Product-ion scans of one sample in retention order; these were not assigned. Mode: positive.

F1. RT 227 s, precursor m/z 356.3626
59.0629:100 253.1545:8 298.3085:8 339.3277:6 356.3612:76

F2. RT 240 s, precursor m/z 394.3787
59.0632:100 195.1273:7 292.9980:8 359.2689:8 377.3260:6 394.3738:59

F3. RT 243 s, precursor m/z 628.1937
207.0346:5 223.0614:22 266.9985:18 281.0545:16 297.0835:8 341.0141:9 355.0687:82 359.0276:5 371.1013:100 429.0847:20 445.1186:21 593.1558:10 611.1525:7 628.1953:55

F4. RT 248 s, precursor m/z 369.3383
59.0636:21 149.0189:4 195.0396:8 309.1797:5 324.3255:100 324.3461:12

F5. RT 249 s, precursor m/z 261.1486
98.9760:100 99.9794:33 140.0008:26 141.0046:10 159.0371:6 160.0027:17 201.0849:19

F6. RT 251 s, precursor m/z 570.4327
133.0644:5 177.0904:63 177.1293:4 371.2145:18 489.4478:3 489.4683:8 510.0324:6 517.4523:11 553.4564:4 553.4754:6 570.4400:100

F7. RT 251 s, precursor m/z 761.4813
179.1067:5 219.1742:91 744.4597:11 761.4807:100

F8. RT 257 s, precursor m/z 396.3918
59.0628:100 101.0609:9 113.1312:5 149.0234:67 249.0746:10 261.1496:10 379.2127:34 396.3944:40

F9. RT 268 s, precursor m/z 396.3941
59.0631:100 101.0606:9 149.0220:53 249.0778:10 261.1470:6 379.2079:22 396.3925:31

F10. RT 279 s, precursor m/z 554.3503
217.0162:100 223.0586:7 266.9956:5 355.0671:14 355.0768:16 360.3181:6 371.1027:23 494.3549:10

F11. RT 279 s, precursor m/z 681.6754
344.3502:100 621.3087:10 664.4508:4 681.6828:40

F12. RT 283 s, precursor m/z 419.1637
57.0717:2 71.0885:3 85.1031:2 147.1163:4 148.1189:3 149.0232:11 215.1485:3 231.0011:3 273.1957:2 275.1666:5 279.1112:2 281.1252:4 293.1701:6 307.0323:6 335.1788:4 337.1798:13 363.0991:9 419.1646:100

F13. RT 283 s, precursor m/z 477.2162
215.1418:12 223.0519:16 243.1757:4 271.2060:17 279.1146:20 305.0341:13 335.1779:50 361.0950:40 417.1579:100

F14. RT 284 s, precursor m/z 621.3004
215.1404:1 223.0511:5 271.2050:4 279.1146:5 335.1785:4 397.0562:2 433.1524:3 453.1191:9 509.1851:24 565.2452:15 619.3121:1 621.3093:100

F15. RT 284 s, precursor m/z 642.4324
119.0873:19 239.2387:8 357.2617:6 385.2884:11 467.3747:4 491.3338:17 505.3462:20 505.3773:4 512.1890:6 621.2941:5 625.3244:25 625.4086:100 625.4554:5 642.4309:36

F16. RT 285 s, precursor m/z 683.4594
59.0635:14 195.0371:4 337.1785:7 494.3808:13 511.1920:27 566.2569:14 622.3098:17 622.3391:5 623.3215:52 683.4604:100

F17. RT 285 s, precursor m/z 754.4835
59.0618:20 417.1570:100 694.3605:16 698.1714:44 727.2278:25 737.2047:16 737.2718:4 754.4756:40

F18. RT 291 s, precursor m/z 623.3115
223.0516:3 224.0562:2 271.2045:1 272.2089:2 279.1131:2 280.1165:3 335.1767:2 336.1798:2 337.1824:2 435.1570:1 454.1239:4 455.1290:4 509.1811:1 510.1868:11 511.1893:19 566.2478:4 567.2515:16 623.3145:100

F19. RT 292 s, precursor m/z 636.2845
279.1125:8 337.1555:25 563.2191:5 619.2997:100 621.2999:9 621.3207:10

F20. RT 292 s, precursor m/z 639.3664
223.0518:5 272.2086:4 279.1143:6 280.1175:5 335.1764:6 336.1797:7 453.1211:7 454.1253:10 509.1834:18 510.1860:32 565.2451:8 566.2482:35 621.3077:9 622.3086:100

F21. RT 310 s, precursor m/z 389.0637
116.9681:28 134.9790:5 195.0361:100 371.0536:18 389.0652:7

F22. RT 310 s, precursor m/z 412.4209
59.0641:96 100.1134:21 117.0887:9 218.0163:11 232.9839:24 250.9962:22 293.0084:27 311.0168:13 352.0366:29 352.0521:10 367.3727:31 377.2232:10 394.4136:11 395.2583:24 395.2827:32 395.3362:20 395.3824:21 412.4204:100

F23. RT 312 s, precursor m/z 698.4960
514.4552:13 515.4598:57 638.4440:20 639.4519:100

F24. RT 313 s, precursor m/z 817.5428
163.1106:7 219.1746:18 470.2232:5 475.2555:3 526.2957:4 576.2629:22 632.3254:33 688.3889:71 697.5130:3 731.4927:3 744.4517:21 757.5117:4 759.5626:5 800.5085:12 817.5382:100

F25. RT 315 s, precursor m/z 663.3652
59.0652:4 59.0783:1 184.0757:4 451.0248:3 663.3619:100

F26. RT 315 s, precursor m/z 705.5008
184.0718:100 447.1055:20 514.4614:63 638.4365:12 638.4740:18 670.5208:12 697.4827:6 697.5101:54 703.3055:12

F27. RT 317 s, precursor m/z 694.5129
184.0713:1 346.0121:1 448.7804:5 474.4602:2 474.4775:5 492.4812:13 579.5322:9 579.5510:9 635.4465:2 654.4172:4 664.9752:7 677.4293:1 694.5149:100

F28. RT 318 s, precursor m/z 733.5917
184.0726:27 675.5394:100 733.5873:43

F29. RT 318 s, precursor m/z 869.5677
184.0734:19 675.5423:100 869.5709:27

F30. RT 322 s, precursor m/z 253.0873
59.0636:33 116.9680:65 134.9789:6 195.0363:100 253.0881:12

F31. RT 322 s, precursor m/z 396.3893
59.0635:84 101.0636:24 119.0741:5 121.0302:5 149.0236:100 195.0336:9 249.0794:36 261.1455:13 379.2154:48 396.3933:51

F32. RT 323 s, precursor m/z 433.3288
85.1014:13 149.0216:53 195.0327:41 238.9970:18 398.1884:31 416.2170:100 416.2355:40 433.3276:65

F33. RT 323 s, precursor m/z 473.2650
59.0608:8 59.0696:6 195.0329:19 237.0820:14 279.0986:8 473.2651:100

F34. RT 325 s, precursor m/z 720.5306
184.0734:7 280.2605:2 500.4778:7 518.4907:6 621.3453:36 654.4091:2 680.4315:2 690.9874:5 720.5334:100

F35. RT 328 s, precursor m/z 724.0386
500.4765:5 540.4722:91 664.4652:100

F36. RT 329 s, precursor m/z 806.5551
184.0721:15 222.0873:2 354.1315:1 537.3433:2 550.3474:3 606.4097:2 621.4442:2 650.4273:5 660.4764:2 661.4670:22 693.4462:2 693.4771:2 706.4724:1 724.5408:3 748.5433:1 760.5372:3 760.5671:2 806.5496:100

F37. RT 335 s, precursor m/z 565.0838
195.0367:28 329.0079:12 353.0444:7 371.0544:100 565.0769:13

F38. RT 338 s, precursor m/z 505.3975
59.0626:52 505.3986:100

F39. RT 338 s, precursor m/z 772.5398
184.0730:15 529.4872:1 566.4831:1 652.4761:2 653.4452:1 653.4724:3 711.5370:2 712.5401:18 772.5439:100

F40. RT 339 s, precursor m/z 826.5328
146.9810:1 184.0728:3 621.4924:2 643.4649:13 767.4587:14 767.5629:1 768.5412:1 808.5814:6 826.5284:100

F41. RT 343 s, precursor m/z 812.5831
184.0725:13 219.1731:5 754.5294:100 812.5951:30

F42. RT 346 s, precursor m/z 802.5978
219.1743:100 220.1779:62 729.4647:5 785.5274:31

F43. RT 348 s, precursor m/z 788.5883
184.0727:15 730.5330:100 788.5927:28

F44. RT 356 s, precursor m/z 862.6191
264.2676:23 502.4961:12 520.5070:91 538.5167:15 682.5563:6 802.5417:7 804.5464:27 844.6076:100 862.6182:91

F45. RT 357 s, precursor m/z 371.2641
67.0553:3 116.9704:3 118.9187:6 136.9314:4 162.9482:28 180.9594:20 195.0354:12 222.0154:22 236.2286:8 240.0276:36 264.2640:13 354.3655:9 356.2710:10 362.2594:60 371.2651:100

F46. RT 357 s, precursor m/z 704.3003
184.0733:100 185.0765:13

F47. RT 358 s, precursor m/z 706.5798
184.0733:23 185.0764:10 186.0772:8 706.5828:100

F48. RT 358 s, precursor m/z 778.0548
184.0725:50 185.0778:19 542.4840:13 719.4702:9 756.5328:23 756.5577:44 757.5149:7 757.5532:100 758.5538:36

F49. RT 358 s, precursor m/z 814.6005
184.0730:13 756.5515:100 814.6038:16

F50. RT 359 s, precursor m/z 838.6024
184.0737:11 780.5519:100 838.6025:15

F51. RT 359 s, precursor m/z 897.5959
184.0736:18 703.5734:100 897.5974:18

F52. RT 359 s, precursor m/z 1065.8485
184.0721:20 542.4925:10 703.5716:100 704.5777:7 725.5565:77 1065.8474:41

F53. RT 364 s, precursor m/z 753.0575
184.0733:69 542.4905:16 569.5120:15 619.4708:18 666.4766:21 693.4937:12 703.5707:80 704.5958:4 706.5399:7 723.0502:10 725.5558:100 726.5557:8 743.4635:7 753.0468:44

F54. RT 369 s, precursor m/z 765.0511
184.0731:58 339.2912:8 623.5002:77 624.4966:4 624.5153:4 706.5332:100 725.5523:9 756.5356:11 765.0482:7

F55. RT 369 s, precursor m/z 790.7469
184.0734:40 369.3510:100 404.3873:33 649.5137:13 731.4564:7 732.5522:12 756.5541:7 757.5527:6 780.5533:9 781.5547:9 782.5576:11 783.5686:9

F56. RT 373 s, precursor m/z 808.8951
125.0006:5 184.0737:100 185.0770:44 186.0783:17 805.9747:10

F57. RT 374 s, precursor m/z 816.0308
184.0738:24 806.5680:80 807.5715:100 808.5746:35

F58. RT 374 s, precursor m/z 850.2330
223.0664:7 266.9991:12 281.0507:20 297.0888:10 299.0573:10 341.0159:27 355.0681:100 371.0993:78 415.0379:5 429.0870:40 445.1230:51 503.1097:25 791.5583:6 815.2047:25

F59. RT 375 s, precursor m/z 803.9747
184.0735:61 185.0759:6 782.5629:100 783.5679:99 784.5742:18

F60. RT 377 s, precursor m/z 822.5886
184.0731:19 764.5536:30 806.5668:4 820.5874:2 822.5918:100

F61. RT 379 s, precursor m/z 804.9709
146.9814:4 184.0726:90 185.0766:13 599.5013:7 621.4820:81 623.5010:5 745.4713:72 758.5656:25 759.5664:27 760.5720:4 782.5666:52 783.5664:100 784.5702:84 785.5732:43

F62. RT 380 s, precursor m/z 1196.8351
184.0728:9 745.4800:4 758.5654:8 771.5654:5 782.5620:100 783.5679:31 784.5576:6 794.5646:12 804.5454:39 805.5382:6 805.5654:8 806.5632:52 807.5598:16 828.5441:29 829.5512:14 833.5801:5 1196.8380:29

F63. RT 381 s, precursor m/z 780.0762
184.0733:57 185.0763:7 758.5653:70 759.5688:100 760.5719:42

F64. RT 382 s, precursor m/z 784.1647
184.0731:100 185.0763:18

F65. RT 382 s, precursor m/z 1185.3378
184.0723:15 758.5652:33 780.5298:4 780.5532:6 782.5626:100 783.5660:10 784.5690:6 794.5611:6 804.5472:12 806.5606:88 807.5648:6 830.5565:7 854.5528:4 1185.3340:15

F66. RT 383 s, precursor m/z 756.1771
184.0732:100 734.5500:21

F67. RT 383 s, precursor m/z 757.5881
184.0730:100 185.0760:16

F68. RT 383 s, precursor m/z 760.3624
125.0004:4 184.0735:100 185.0767:31 186.0781:9

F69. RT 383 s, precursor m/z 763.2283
86.1001:5 184.0732:100 185.0752:62 186.0779:43 187.0810:23

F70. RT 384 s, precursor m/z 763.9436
184.0735:87 185.0762:49 186.0784:55 187.0813:26 188.0821:9 579.5477:5 623.4969:100 761.1270:5

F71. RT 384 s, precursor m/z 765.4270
184.0737:5 580.5381:6 623.5012:12 624.5038:100

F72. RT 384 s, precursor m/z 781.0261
86.0973:4 146.9818:8 184.0737:100 185.0768:12 575.5056:11 597.4836:62 598.4778:4 721.4693:68 722.4941:6 758.5681:43 759.5701:77 760.5712:83 761.5677:41 762.5835:7

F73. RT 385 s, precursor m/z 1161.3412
184.0724:9 758.5638:100 759.5658:8 780.5484:7 781.5507:6 782.5649:69 783.5743:4 806.5639:27 1161.3373:7

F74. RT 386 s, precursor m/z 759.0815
86.0981:5 125.0004:10 184.0728:100 756.1307:6

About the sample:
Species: Homo sapiens
Time: 3 months
Material: serum
Treatment: aromatase inhibitor therapy
Method: positive mode
Clinical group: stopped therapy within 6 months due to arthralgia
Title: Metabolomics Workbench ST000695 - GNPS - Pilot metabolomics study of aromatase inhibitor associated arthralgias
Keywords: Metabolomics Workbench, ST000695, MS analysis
